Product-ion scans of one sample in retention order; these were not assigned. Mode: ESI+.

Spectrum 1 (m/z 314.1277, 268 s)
{"mz_array": [184.0922,212.0890,213.0918,268.0830,269.0869,270.0912,286.0948], "intensity_array": [67,167,21,1000,146,22,46]}

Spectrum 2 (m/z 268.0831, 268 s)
{"mz_array": [130.9766,148.9889,167.0023,184.0910,185.0972,194.9982,211.1214,212.0897,213.0942,268.0824], "intensity_array": [103,197,81,639,109,80,55,503,85,1000]}

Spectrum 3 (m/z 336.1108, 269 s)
{"mz_array": [130.9749,166.9986,256.2460,308.0786,336.1104], "intensity_array": [53,20,23,84,1000]}

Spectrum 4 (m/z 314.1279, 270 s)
{"mz_array": [81.0402,88.0458,95.0572,98.9470,109.0727,130.9766,135.0950,184.0921,205.0185,212.0885,256.2512,268.0834,269.0885,286.0942], "intensity_array": [65,67,48,56,65,135,45,122,57,96,86,1000,128,64]}

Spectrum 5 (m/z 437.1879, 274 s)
{"mz_array": [130.9772,148.9875,167.0017,344.9779,437.1868], "intensity_array": [162,109,104,54,1000]}

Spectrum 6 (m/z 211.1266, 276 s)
{"mz_array": [70.0322,72.0121,86.0658,98.0308,111.9994,114.0638,130.9756,138.1034,153.0401,154.0508,155.1299,156.0617,183.1299,211.1269], "intensity_array": [551,101,253,622,131,141,101,802,138,1000,202,94,261,732]}

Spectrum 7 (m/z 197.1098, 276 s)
{"mz_array": [70.0322,72.0494,95.0194,98.0312,98.9463,100.0462,121.0023,124.0863,150.9464,153.0416,154.0512,155.0543,169.1113,197.1099], "intensity_array": [378,114,185,506,156,114,235,458,89,140,1000,143,146,337]}

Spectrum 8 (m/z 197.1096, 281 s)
{"mz_array": [70.0319,72.0482,98.0313,98.9453,100.0479,112.0004,124.0855,132.9336,141.1118,150.9448,153.0430,154.0511,169.1123,197.1102], "intensity_array": [374,208,361,101,109,207,545,75,94,83,82,1000,247,139]}

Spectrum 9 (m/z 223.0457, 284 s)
{"mz_array": [151.0008,169.0136,180.9600,189.0011,190.9812,191.9813,192.9809,196.9554,207.0143,208.0148,208.9938,209.9947,210.9922,214.9668], "intensity_array": [89,90,39,49,694,58,71,52,580,67,1000,102,114,51]}

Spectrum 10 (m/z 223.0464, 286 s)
{"mz_array": [73.0137,132.9879,151.0012,169.0138,190.9820,191.9825,192.9787,196.9561,207.0142,208.0149,208.9939,209.9940,210.9930,214.9687], "intensity_array": [49,41,86,94,602,95,49,53,518,84,1000,112,81,37]}

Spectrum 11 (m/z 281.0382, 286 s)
{"mz_array": [91.0252,130.9774,148.9891,207.0143,225.0247,228.9873,248.9738,249.9738,265.0065,266.0094,266.9856,267.9848,268.9769,281.0367], "intensity_array": [112,273,207,127,333,90,495,119,544,113,1000,229,75,328]}

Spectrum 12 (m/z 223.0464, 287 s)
{"mz_array": [73.0145,132.9880,151.0007,164.9654,169.0127,190.9813,191.9833,192.9798,196.9564,207.0141,208.0159,208.9938,209.9946,210.9918], "intensity_array": [73,50,69,42,106,729,94,46,78,584,69,1000,122,97]}

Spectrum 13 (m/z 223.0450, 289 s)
{"mz_array": [73.0136,130.9758,151.0020,169.0145,189.0014,190.9821,192.9782,194.9787,196.9552,207.0136,208.0142,208.9937,209.9953,210.9938], "intensity_array": [71,72,78,56,76,587,85,60,84,557,120,1000,65,70]}

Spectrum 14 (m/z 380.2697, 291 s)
{"mz_array": [130.9754,211.1238,320.2432,321.2440,380.2692], "intensity_array": [51,60,1000,82,740]}

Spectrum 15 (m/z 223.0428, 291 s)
{"mz_array": [148.9891,150.9997,190.9814,207.0153,208.0152,208.9932,209.9956], "intensity_array": [198,132,752,854,90,1000,226]}

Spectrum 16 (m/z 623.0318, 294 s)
{"mz_array": [289.9308,331.9438,351.9505,393.9637,413.9705,415.9656,455.9824,457.9779,475.9902,477.9854,540.0038,541.0063,558.0150,623.0317], "intensity_array": [87,135,100,285,153,165,206,74,236,401,998,109,360,1000]}

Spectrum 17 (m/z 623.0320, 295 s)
{"mz_array": [269.9235,289.9316,331.9435,351.9510,393.9639,413.9702,415.9657,455.9832,475.9891,477.9849,540.0035,541.0065,558.0160,623.0314], "intensity_array": [61,80,129,97,246,141,130,202,227,387,1000,99,339,889]}

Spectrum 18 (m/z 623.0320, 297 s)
{"mz_array": [289.9321,331.9439,351.9509,393.9639,413.9712,415.9652,455.9832,457.9778,475.9894,477.9853,540.0040,541.0062,558.0144,623.0314], "intensity_array": [75,136,89,255,162,136,192,56,244,387,1000,109,348,938]}

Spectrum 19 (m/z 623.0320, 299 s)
{"mz_array": [289.9309,331.9438,351.9509,393.9643,413.9711,415.9662,455.9833,457.9775,475.9886,477.9852,540.0038,541.0057,558.0148,623.0315], "intensity_array": [92,142,102,268,159,153,217,73,236,365,1000,112,352,922]}

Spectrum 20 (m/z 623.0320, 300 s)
{"mz_array": [289.9312,331.9443,351.9505,393.9641,413.9704,415.9662,455.9830,457.9777,475.9899,477.9856,540.0040,541.0060,558.0148,623.0309], "intensity_array": [85,142,98,249,158,132,223,68,247,386,1000,119,327,877]}

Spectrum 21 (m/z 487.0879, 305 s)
{"mz_array": [401.1575,485.1155,487.0887], "intensity_array": [46,46,1000]}

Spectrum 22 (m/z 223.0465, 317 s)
{"mz_array": [151.0014,169.0130,180.9609,189.0008,190.9813,191.9817,192.9779,196.9554,207.0139,208.0147,208.9937,209.9943,210.9910,214.9683], "intensity_array": [80,81,39,49,565,63,43,49,525,88,1000,128,84,38]}

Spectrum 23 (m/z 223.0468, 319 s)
{"mz_array": [132.9900,150.9998,169.0130,180.9623,190.9816,191.9808,192.9792,196.9572,207.0141,208.0158,208.9937,209.9942,210.9908,214.9692], "intensity_array": [47,61,81,56,612,55,53,86,598,87,1000,131,63,36]}

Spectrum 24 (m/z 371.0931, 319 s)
{"mz_array": [73.0140,91.0283,149.0213,169.0139,266.9852,267.9886,268.9653,281.0365,283.0180,284.9973,285.9974,286.9965,299.0492,303.0085], "intensity_array": [277,110,147,107,539,84,415,88,147,1000,142,223,339,96]}

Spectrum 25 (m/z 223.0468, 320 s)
{"mz_array": [130.9785,132.9897,151.0006,169.0127,176.9644,178.9513,190.9815,191.9832,196.9564,207.0138,208.0149,208.9937,209.9944,210.9919], "intensity_array": [51,59,90,84,47,49,622,65,81,651,71,1000,124,91]}

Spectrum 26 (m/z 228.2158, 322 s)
{"mz_array": [74.0264,88.0453,102.0639,107.0326,124.0613,228.2157], "intensity_array": [52,138,122,67,80,1000]}

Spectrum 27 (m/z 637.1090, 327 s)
{"mz_array": [283.2518,333.0619,621.1587,622.1575,637.1108], "intensity_array": [50,81,132,68,1000]}

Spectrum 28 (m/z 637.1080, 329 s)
{"mz_array": [333.0668,427.2004,621.1492,635.1503,637.1075], "intensity_array": [26,35,36,33,1000]}

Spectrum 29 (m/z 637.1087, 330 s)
{"mz_array": [283.2497,621.1522,635.1555,637.1077], "intensity_array": [51,61,21,1000]}

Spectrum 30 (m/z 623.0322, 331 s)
{"mz_array": [289.9308,331.9442,351.9502,393.9634,413.9714,415.9660,455.9824,457.9779,475.9889,477.9852,540.0042,541.0082,558.0157,623.0321], "intensity_array": [74,134,87,223,163,127,208,64,241,417,1000,111,313,935]}

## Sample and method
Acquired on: impact HD
Study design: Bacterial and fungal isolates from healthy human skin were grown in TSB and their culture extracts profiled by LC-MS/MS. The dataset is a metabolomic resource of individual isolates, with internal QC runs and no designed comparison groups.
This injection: run type: pooled QC
Title: Human Skin Microbiome Isolates
Keywords: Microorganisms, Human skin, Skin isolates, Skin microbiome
